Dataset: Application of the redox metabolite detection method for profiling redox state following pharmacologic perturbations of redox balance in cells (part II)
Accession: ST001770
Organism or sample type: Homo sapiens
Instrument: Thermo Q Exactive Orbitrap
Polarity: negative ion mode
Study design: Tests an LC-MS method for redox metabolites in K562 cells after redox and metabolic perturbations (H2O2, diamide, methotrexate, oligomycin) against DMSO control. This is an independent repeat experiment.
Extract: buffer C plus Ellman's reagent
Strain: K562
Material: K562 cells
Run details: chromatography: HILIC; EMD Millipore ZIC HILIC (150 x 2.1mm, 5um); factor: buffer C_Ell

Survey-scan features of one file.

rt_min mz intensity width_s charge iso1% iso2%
9.05 522.105 1.3e5 8 - - -
9.05 202.029 1.2e5 11 - - -
9.05 360.071 1.0e5 9 - - -
9.05 297.153 9.0e4 13 - - -
9.05 403.094 8.1e4 6 - - -
9.05 527.044 8.0e4 4 - - -
9.05 323.063 8.0e4 11 - - -
9.05 282.066 7.8e4 6 - - -
9.05 381.075 7.1e4 6 - - -
9.05 357.047 6.9e4 9 - - -
9.05 407.168 6.5e4 6 - - -
9.05 422.004 6.4e4 6 - - -
9.05 277.944 6.3e4 6 - - -
9.05 264.073 5.8e4 4 - - -
9.05 227.993 5.7e4 6 - - -
9.07 538.083 9.5e4 10 - - -
9.07 685.138 9.0e4 13 - - -
9.07 684.089 8.5e4 11 - - -
9.07 353.993 6.8e4 6 - - -
9.07 308.036 6.1e4 6 - - -
9.08 288.076 7.7e5 7 1 8 8
9.08 842.172 4.4e5 11 - - -
9.08 793.178 2.7e5 9 - - -
9.08 276.064 2.3e5 8 - - -
9.08 662.606 2.1e5 5 - - -
9.08 523.099 2.0e5 8 - - -
9.08 287.017 1.8e5 10 - - -
9.08 382.105 1.7e5 6 - - -
9.08 493.125 1.6e5 7 1 32 -
9.08 282.029 1.5e5 6 - - -
9.08 304.071 1.4e5 9 - - -
9.08 300.120 1.3e5 8 - - -
9.08 336.095 1.1e5 9 - - -
9.08 229.083 1.1e5 14 - - -
9.08 380.048 1.0e5 6 - - -
9.08 398.059 9.8e4 4 - - -
9.08 402.166 9.0e4 9 - - -
9.08 82.770 8.1e4 9 - - -
9.08 227.065 7.6e4 6 - - -
9.08 143.046 7.0e4 9 - - -
